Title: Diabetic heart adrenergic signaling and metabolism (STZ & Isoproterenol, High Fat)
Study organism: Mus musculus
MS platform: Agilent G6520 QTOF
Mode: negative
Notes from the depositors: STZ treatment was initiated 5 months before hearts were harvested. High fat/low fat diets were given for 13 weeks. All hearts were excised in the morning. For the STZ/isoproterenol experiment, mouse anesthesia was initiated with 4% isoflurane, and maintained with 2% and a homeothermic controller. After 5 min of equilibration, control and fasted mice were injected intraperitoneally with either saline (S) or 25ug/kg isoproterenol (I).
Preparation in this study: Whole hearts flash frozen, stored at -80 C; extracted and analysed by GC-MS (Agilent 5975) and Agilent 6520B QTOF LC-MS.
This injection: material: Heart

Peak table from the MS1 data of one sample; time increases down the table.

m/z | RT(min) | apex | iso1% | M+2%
404.234 | 15.49 | 9.8e2 | - | -
418.240 | 15.49 | 9.5e2 | - | -
304.170 | 15.49 | 8.4e2 | - | -
500.275 | 15.49 | 7.3e2 | - | -
432.266 | 15.51 | 9.4e2 | - | -
248.974 | 15.51 | 8.1e2 | - | -
532.316 | 15.51 | 7.7e2 | - | -
479.265 | 15.51 | 6.9e2 | - | -
132.870 | 15.52 | 8.0e2 | - | -
391.254 | 15.52 | 7.4e2 | - | -
442.139 | 15.52 | 6.8e2 | - | -
444.242 | 15.54 | 1.4e3 | - | -
312.907 | 15.54 | 1.1e3 | - | -
299.820 | 15.54 | 7.7e2 | - | -
617.349 | 15.56 | 1.4e3 | - | -
591.339 | 15.56 | 7.5e2 | - | -
675.365 | 15.56 | 7.4e2 | - | -
450.311 | 15.57 | 1.1e3 | - | -
619.345 | 15.57 | 8.5e2 | - | -
513.294 | 15.59 | 1.3e3 | - | -
416.271 | 15.59 | 1.2e3 | - | -
477.269 | 15.59 | 1.1e3 | - | -
289.913 | 15.59 | 9.0e2 | - | -
311.907 | 15.59 | 8.3e2 | - | -
635.358 | 15.61 | 1.6e3 | - | -
159.846 | 15.61 | 1.3e3 | - | -
329.096 | 15.61 | 8.0e2 | - | -
475.292 | 15.62 | 9.5e2 | - | -
531.298 | 15.62 | 8.3e2 | - | -
155.948 | 15.64 | 1.3e3 | - | -
513.302 | 15.64 | 1.1e3 | - | -
432.262 | 15.64 | 8.5e2 | - | -
188.943 | 15.64 | 6.9e2 | - | -
505.283 | 15.66 | 1.0e3 | - | -
486.254 | 15.66 | 8.9e2 | - | -
294.889 | 15.66 | 7.3e2 | - | -
255.827 | 15.66 | 6.8e2 | - | -
290.911 | 15.67 | 8.9e2 | - | -
346.879 | 15.67 | 7.1e2 | - | -
402.142 | 15.67 | 6.9e2 | - | -
162.840 | 15.69 | 1.0e3 | - | -
276.052 | 15.69 | 9.8e2 | - | -
341.033 | 15.69 | 8.8e2 | - | -
464.275 | 15.69 | 7.6e2 | - | -
462.272 | 15.71 | 1.3e3 | - | -
529.293 | 15.71 | 1.0e3 | - | -
475.297 | 15.71 | 9.9e2 | - | -
519.286 | 15.71 | 7.8e2 | - | -
136.893 | 15.72 | 1.3e3 | - | -
490.294 | 15.72 | 1.1e3 | - | -
255.823 | 15.72 | 8.9e2 | - | -
177.038 | 15.72 | 7.0e2 | - | -
146.029 | 15.72 | 7.0e2 | - | -
263.007 | 15.74 | 1.2e3 | - | -
980.288 | 15.74 | 8.4e2 | - | -
532.308 | 15.74 | 8.0e2 | - | -
289.909 | 15.74 | 7.7e2 | - | -
591.335 | 15.74 | 7.3e2 | - | -
582.372 | 15.74 | 7.1e2 | - | -
471.261 | 15.74 | 7.1e2 | - | -
317.100 | 15.76 | 9.1e2 | - | -
331.105 | 15.76 | 8.6e2 | - | -
465.253 | 15.76 | 8.3e2 | - | -
390.126 | 15.76 | 7.1e2 | - | -
637.345 | 15.77 | 8.4e2 | - | -
278.152 | 15.77 | 7.8e2 | - | -
450.308 | 15.79 | 1.3e3 | - | -
257.927 | 15.81 | 8.5e2 | - | -
579.330 | 15.81 | 6.8e2 | - | -
138.941 | 15.82 | 9.5e2 | - | -
329.092 | 15.82 | 8.2e2 | - | -
208.072 | 15.82 | 8.1e2 | - | -
516.291 | 15.82 | 7.0e2 | - | -
486.260 | 15.84 | 7.8e2 | - | -
431.281 | 15.84 | 7.6e2 | - | -
259.921 | 15.84 | 7.5e2 | - | -
274.882 | 15.86 | 1.1e3 | - | -
390.133 | 15.86 | 6.9e2 | - | -
643.360 | 15.87 | 7.0e2 | - | -
288.070 | 15.87 | 6.8e2 | - | -
270.903 | 15.89 | 9.8e2 | - | -
446.246 | 15.89 | 8.9e2 | - | -
673.353 | 15.89 | 8.7e2 | - | -
502.265 | 15.89 | 8.6e2 | - | -
443.135 | 15.90 | 8.9e2 | - | -
172.832 | 15.90 | 7.3e2 | - | -
317.094 | 15.92 | 8.3e2 | - | -
341.037 | 15.92 | 7.8e2 | - | -
321.200 | 15.92 | 7.4e2 | - | -
250.983 | 15.94 | 1.3e3 | - | -
405.162 | 15.94 | 9.7e2 | - | -
365.228 | 15.94 | 9.5e2 | - | -
195.910 | 15.94 | 8.4e2 | - | -
328.960 | 15.94 | 6.9e2 | - | -
490.286 | 15.95 | 1.2e3 | - | -
603.962 | 15.95 | 9.4e2 | - | -
530.313 | 15.95 | 8.5e2 | - | -
465.255 | 15.95 | 7.6e2 | - | -
275.107 | 15.97 | 1.0e3 | - | -
391.254 | 15.97 | 8.1e2 | - | -
406.251 | 15.97 | 7.4e2 | - | -
409.279 | 15.97 | 6.9e2 | - | -
116.960 | 15.99 | 1.4e3 | - | -
432.270 | 15.99 | 9.9e2 | - | -
448.271 | 15.99 | 9.2e2 | - | -
958.237 | 15.99 | 7.9e2 | - | -
193.058 | 15.99 | 7.4e2 | - | -
464.272 | 16.00 | 8.7e2 | - | -
176.899 | 16.00 | 8.6e2 | - | -
257.930 | 16.00 | 7.7e2 | - | -
253.012 | 16.00 | 7.6e2 | - | -
471.268 | 16.00 | 6.8e2 | - | -
316.066 | 16.00 | 6.8e2 | - | -
459.306 | 16.02 | 1.2e3 | - | -
938.997 | 16.02 | 8.2e2 | - | -
161.844 | 16.04 | 1.4e3 | - | -
475.299 | 16.04 | 1.0e3 | - | -
419.279 | 16.04 | 8.5e2 | - | -
257.821 | 16.04 | 7.9e2 | - | -
346.095 | 16.04 | 7.0e2 | - | -
304.065 | 16.04 | 6.8e2 | - | -
311.903 | 16.05 | 9.1e2 | - | -
499.283 | 16.05 | 6.9e2 | - | -
294.892 | 16.07 | 1.0e3 | - | -
255.823 | 16.07 | 7.9e2 | - | -
389.124 | 16.07 | 7.3e2 | - | -
544.306 | 16.07 | 7.2e2 | - | -
248.974 | 16.09 | 8.9e2 | - | -
671.338 | 16.09 | 8.6e2 | - | -
984.998 | 16.09 | 6.8e2 | - | -
235.926 | 16.10 | 7.3e2 | - | -
156.946 | 16.12 | 1.1e3 | - | -
326.027 | 16.12 | 1.0e3 | - | -
504.293 | 16.12 | 9.7e2 | - | -
219.846 | 16.12 | 7.5e2 | - | -
404.232 | 16.14 | 8.2e2 | - | -
365.227 | 16.14 | 8.2e2 | - | -
365.893 | 16.14 | 7.1e2 | - | -
637.354 | 16.17 | 8.6e2 | - | -
402.998 | 16.17 | 7.4e2 | - | -
364.238 | 16.19 | 9.5e2 | - | -
517.281 | 16.19 | 9.0e2 | - | -
391.250 | 16.19 | 7.6e2 | - | -
464.280 | 16.19 | 6.9e2 | - | -
459.306 | 16.20 | 1.2e3 | - | -
329.094 | 16.20 | 9.6e2 | - | -
637.347 | 16.20 | 8.0e2 | - | -
474.265 | 16.20 | 7.3e2 | - | -
177.037 | 16.20 | 7.0e2 | - | -
565.300 | 16.20 | 6.9e2 | - | -
423.277 | 16.22 | 1.3e3 | - | -
531.292 | 16.22 | 7.7e2 | - | -
491.268 | 16.24 | 1.2e3 | - | -
196.996 | 16.24 | 8.2e2 | - | -
432.263 | 16.24 | 7.5e2 | - | -
346.096 | 16.24 | 7.3e2 | - | -
291.106 | 16.24 | 7.0e2 | - | -
485.272 | 16.24 | 6.8e2 | - | -
255.825 | 16.25 | 7.4e2 | - | -
516.293 | 16.25 | 6.8e2 | - | -
211.081 | 16.27 | 1.1e3 | - | -
532.319 | 16.27 | 9.3e2 | - | -
448.273 | 16.27 | 9.2e2 | - | -
290.908 | 16.29 | 9.5e2 | - | -
446.248 | 16.29 | 8.5e2 | - | -
404.230 | 16.29 | 8.1e2 | - | -
473.275 | 16.30 | 1.4e3 | - | -
347.092 | 16.30 | 1.3e3 | - | -
459.309 | 16.30 | 1.2e3 | 35 | -
116.954 | 16.30 | 1.1e3 | - | -
278.157 | 16.30 | 8.8e2 | - | -
607.378 | 16.30 | 7.6e2 | - | -
671.347 | 16.30 | 7.0e2 | - | -
464.272 | 16.32 | 8.8e2 | - | -
418.242 | 16.32 | 7.6e2 | - | -
256.961 | 16.32 | 6.8e2 | - | -
579.330 | 16.32 | 6.8e2 | - | -
334.146 | 16.34 | 7.6e2 | - | -
582.369 | 16.34 | 7.5e2 | - | -
403.004 | 16.34 | 7.3e2 | - | -
257.824 | 16.34 | 7.3e2 | - | -
297.824 | 16.35 | 1.2e3 | - | -
176.049 | 16.35 | 1.2e3 | - | -
472.254 | 16.35 | 1.1e3 | - | -
270.907 | 16.35 | 8.9e2 | - | -
475.290 | 16.35 | 8.4e2 | - | -
502.272 | 16.35 | 7.4e2 | - | -
460.239 | 16.35 | 7.1e2 | - | -
341.033 | 16.37 | 9.3e2 | - | -
332.133 | 16.37 | 7.3e2 | - | -
443.139 | 16.39 | 8.4e2 | - | -
294.894 | 16.39 | 8.1e2 | - | -
138.942 | 16.39 | 7.2e2 | - | -
505.280 | 16.40 | 1.2e3 | - | -
255.232 | 16.40 | 7.9e2 | - | -
404.234 | 16.40 | 7.4e2 | - | -
499.287 | 16.40 | 7.4e2 | - | -
547.308 | 16.40 | 7.0e2 | - | -
257.821 | 16.40 | 7.0e2 | - | -
259.980 | 16.40 | 6.9e2 | - | -
388.140 | 16.42 | 1.2e3 | - | -
446.238 | 16.42 | 9.9e2 | - | -
418.236 | 16.42 | 9.5e2 | - | -
347.215 | 16.42 | 8.7e2 | - | -
235.927 | 16.42 | 7.8e2 | - | -
248.975 | 16.42 | 7.6e2 | - | -
402.139 | 16.42 | 6.9e2 | - | -
364.240 | 16.44 | 1.1e3 | - | -
276.051 | 16.44 | 1.1e3 | - | -
270.902 | 16.44 | 9.0e2 | - | -
531.307 | 16.44 | 7.7e2 | - | -
331.104 | 16.44 | 7.4e2 | - | -
405.164 | 16.44 | 7.2e2 | - | -
389.124 | 16.44 | 7.0e2 | - | -
475.300 | 16.45 | 9.5e2 | - | -
329.094 | 16.47 | 7.9e2 | - | -
517.284 | 16.49 | 1.0e3 | - | -
499.276 | 16.49 | 8.5e2 | - | -
529.292 | 16.50 | 1.1e3 | - | -
176.901 | 16.50 | 9.2e2 | - | -
283.264 | 16.50 | 8.5e2 | - | -
531.294 | 16.50 | 8.4e2 | - | -
637.345 | 16.50 | 7.7e2 | - | -
212.932 | 16.50 | 7.4e2 | - | -
504.299 | 16.52 | 1.3e3 | - | -
513.297 | 16.52 | 1.3e3 | - | -
432.269 | 16.52 | 1.1e3 | - | -
316.062 | 16.52 | 7.2e2 | - | -
259.979 | 16.52 | 6.8e2 | - | -
828.992 | 16.54 | 1.0e3 | - | -
477.271 | 16.54 | 9.9e2 | - | -
235.924 | 16.54 | 8.0e2 | - | -
288.068 | 16.54 | 6.9e2 | - | -
253.016 | 16.55 | 1.1e3 | - | -
1159.991 | 16.55 | 8.5e2 | - | -
294.892 | 16.55 | 8.2e2 | - | -
331.107 | 16.55 | 7.9e2 | - | -
1005.009 | 16.55 | 6.8e2 | - | -
445.256 | 16.57 | 8.2e2 | - | -
477.334 | 16.57 | 7.1e2 | - | -
490.297 | 16.58 | 1.2e3 | - | -
673.355 | 16.60 | 9.4e2 | - | -
565.316 | 16.60 | 8.1e2 | - | -
389.126 | 16.62 | 8.0e2 | - | -
531.299 | 16.62 | 7.4e2 | - | -
491.268 | 16.63 | 1.3e3 | - | -
250.985 | 16.63 | 1.1e3 | - | -
418.231 | 16.63 | 9.3e2 | - | -
259.922 | 16.65 | 8.9e2 | - | -
329.098 | 16.65 | 8.3e2 | - | -
546.311 | 16.65 | 7.0e2 | - | -
464.281 | 16.67 | 9.3e2 | - | -
304.172 | 16.67 | 8.6e2 | - | -
515.285 | 16.68 | 1.5e3 | - | -
490.290 | 16.68 | 1.5e3 | - | -
326.027 | 16.68 | 1.0e3 | - | -
317.097 | 16.68 | 9.4e2 | - | -
486.256 | 16.68 | 7.8e2 | - | -
501.268 | 16.70 | 1.5e3 | - | -
329.093 | 16.72 | 8.7e2 | - | -
479.267 | 16.72 | 7.9e2 | - | -
195.032 | 16.73 | 6.9e2 | - | -
444.242 | 16.75 | 1.4e3 | - | -
250.981 | 16.75 | 1.4e3 | - | -
176.899 | 16.75 | 8.6e2 | - | -
270.904 | 16.77 | 9.6e2 | - | -
402.145 | 16.77 | 7.1e2 | - | -
477.272 | 16.78 | 1.1e3 | - | -
459.309 | 16.78 | 1.1e3 | - | -
673.361 | 16.78 | 1.0e3 | - | -
474.267 | 16.78 | 7.3e2 | - | -
197.809 | 16.80 | 9.2e2 | - | -
404.230 | 16.80 | 7.0e2 | - | -
403.003 | 16.80 | 6.9e2 | - | -
257.927 | 16.82 | 1.1e3 | - | -
637.344 | 16.82 | 8.5e2 | - | -
365.889 | 16.82 | 8.3e2 | - | -
450.315 | 16.85 | 1.4e3 | - | -
388.132 | 16.85 | 1.2e3 | - | -
257.823 | 16.85 | 9.0e2 | - | -
132.985 | 16.85 | 7.0e2 | - | -
420.234 | 16.85 | 7.0e2 | - | -
311.907 | 16.87 | 8.8e2 | - | -
637.352 | 16.87 | 8.3e2 | - | -
196.993 | 16.87 | 7.1e2 | - | -
289.072 | 16.87 | 7.0e2 | - | -
297.824 | 16.88 | 1.1e3 | - | -
474.276 | 16.88 | 7.8e2 | - | -
156.947 | 16.90 | 1.3e3 | - | -
255.234 | 16.90 | 1.0e3 | - | -
418.237 | 16.90 | 8.5e2 | - | -
391.251 | 16.90 | 8.0e2 | - | -
516.296 | 16.90 | 7.4e2 | - | -
531.285 | 16.90 | 7.3e2 | - | -
299.821 | 16.92 | 8.4e2 | - | -
464.276 | 16.92 | 7.4e2 | - | -
275.110 | 16.92 | 7.3e2 | - | -
517.283 | 16.93 | 1.2e3 | - | -
221.845 | 16.93 | 7.6e2 | - | -
691.978 | 16.95 | 9.6e2 | - | -
441.136 | 16.95 | 8.3e2 | - | -
316.063 | 16.95 | 6.9e2 | - | -
138.940 | 16.97 | 9.2e2 | - | -
195.908 | 16.97 | 8.4e2 | - | -
477.332 | 16.97 | 8.2e2 | - | -
195.812 | 16.97 | 7.2e2 | - | -
275.107 | 16.98 | 8.5e2 | - | -
607.380 | 16.98 | 8.3e2 | - | -
162.840 | 16.98 | 7.6e2 | - | -
404.234 | 17.00 | 8.4e2 | - | -
471.260 | 17.00 | 7.2e2 | - | -
475.296 | 17.02 | 1.2e3 | - | -
270.908 | 17.02 | 1.0e3 | - | -
197.809 | 17.03 | 7.1e2 | - | -
504.296 | 17.05 | 1.1e3 | - | -
347.089 | 17.07 | 1.1e3 | - | -
255.236 | 17.07 | 9.8e2 | - | -
637.354 | 17.07 | 9.2e2 | - | -
174.988 | 17.07 | 8.3e2 | - | -
531.301 | 17.08 | 7.8e2 | - | -
211.933 | 17.08 | 7.3e2 | - | -
515.290 | 17.10 | 1.4e3 | - | -
441.133 | 17.10 | 8.9e2 | - | -
317.095 | 17.10 | 8.7e2 | - | -
582.371 | 17.10 | 8.5e2 | - | -
352.864 | 17.10 | 7.8e2 | - | -
444.238 | 17.12 | 1.2e3 | - | -
116.955 | 17.13 | 1.4e3 | - | -
347.212 | 17.13 | 1.0e3 | - | -
255.233 | 17.13 | 9.2e2 | - | -
431.278 | 17.13 | 8.7e2 | - | -
321.198 | 17.13 | 8.2e2 | - | -
176.900 | 17.15 | 9.0e2 | - | -
329.094 | 17.15 | 7.9e2 | - | -
505.284 | 17.17 | 1.1e3 | - | -
418.233 | 17.17 | 9.4e2 | - | -
502.268 | 17.17 | 8.1e2 | - | -
406.248 | 17.17 | 8.1e2 | - | -
132.987 | 17.17 | 7.5e2 | - | -
341.035 | 17.17 | 7.0e2 | - | -
297.826 | 17.18 | 8.7e2 | - | -
255.824 | 17.18 | 8.5e2 | - | -
120.039 | 17.18 | 7.3e2 | - | -
727.364 | 17.21 | 6.8e2 | - | -
476.334 | 17.23 | 1.6e3 | - | -
419.272 | 17.23 | 1.0e3 | - | -
519.278 | 17.23 | 7.7e2 | - | -
465.253 | 17.25 | 9.2e2 | - | -
365.893 | 17.25 | 7.3e2 | - | -
391.253 | 17.25 | 7.3e2 | - | -
530.321 | 17.26 | 1.4e3 | - | -
274.883 | 17.26 | 1.2e3 | - | -
418.238 | 17.26 | 9.1e2 | - | -
141.015 | 17.26 | 7.0e2 | - | -
211.078 | 17.28 | 1.1e3 | - | -
370.874 | 17.28 | 8.8e2 | - | -
304.173 | 17.30 | 7.7e2 | - | -
490.290 | 17.31 | 1.2e3 | - | -
529.291 | 17.31 | 1.1e3 | - | -
365.231 | 17.31 | 8.7e2 | - | -
318.265 | 17.31 | 8.5e2 | - | -
582.365 | 17.31 | 7.3e2 | - | -
219.845 | 17.31 | 7.2e2 | - | -
409.280 | 17.31 | 7.0e2 | - | -
418.232 | 17.33 | 1.0e3 | - | -
532.315 | 17.33 | 9.1e2 | - | -
432.268 | 17.33 | 8.9e2 | - | -
525.340 | 17.33 | 7.5e2 | - | -
331.102 | 17.33 | 6.8e2 | - | -
444.239 | 17.36 | 1.5e3 | - | -
473.284 | 17.36 | 1.4e3 | - | -
448.276 | 17.36 | 1.0e3 | - | -
211.081 | 17.36 | 9.7e2 | - | -
432.264 | 17.36 | 9.3e2 | - | -
375.186 | 17.36 | 8.2e2 | - | -
388.135 | 17.38 | 1.1e3 | - | -
459.305 | 17.38 | 9.4e2 | - | -
617.353 | 17.38 | 8.5e2 | - | -
176.896 | 17.38 | 8.0e2 | - | -
486.258 | 17.38 | 7.3e2 | - | -
391.247 | 17.40 | 8.2e2 | - | -
531.295 | 17.41 | 8.5e2 | - | -
299.823 | 17.41 | 7.3e2 | - | -
235.923 | 17.43 | 9.3e2 | - | -
445.278 | 17.43 | 7.6e2 | - | -
530.322 | 17.45 | 1.1e3 | - | -
499.281 | 17.45 | 9.4e2 | - | -
276.052 | 17.45 | 9.0e2 | - | -
409.281 | 17.45 | 8.2e2 | - | -
402.142 | 17.45 | 7.7e2 | - | -
250.981 | 17.48 | 1.2e3 | - | -
174.061 | 17.48 | 1.1e3 | - | -
317.095 | 17.48 | 1.0e3 | - | -
212.930 | 17.48 | 7.3e2 | - | -
502.267 | 17.50 | 8.3e2 | - | -
491.265 | 17.51 | 1.3e3 | - | -
505.285 | 17.51 | 1.2e3 | - | -
673.355 | 17.51 | 9.2e2 | 50 | -
939.003 | 17.51 | 8.1e2 | - | -
208.071 | 17.53 | 7.1e2 | - | -
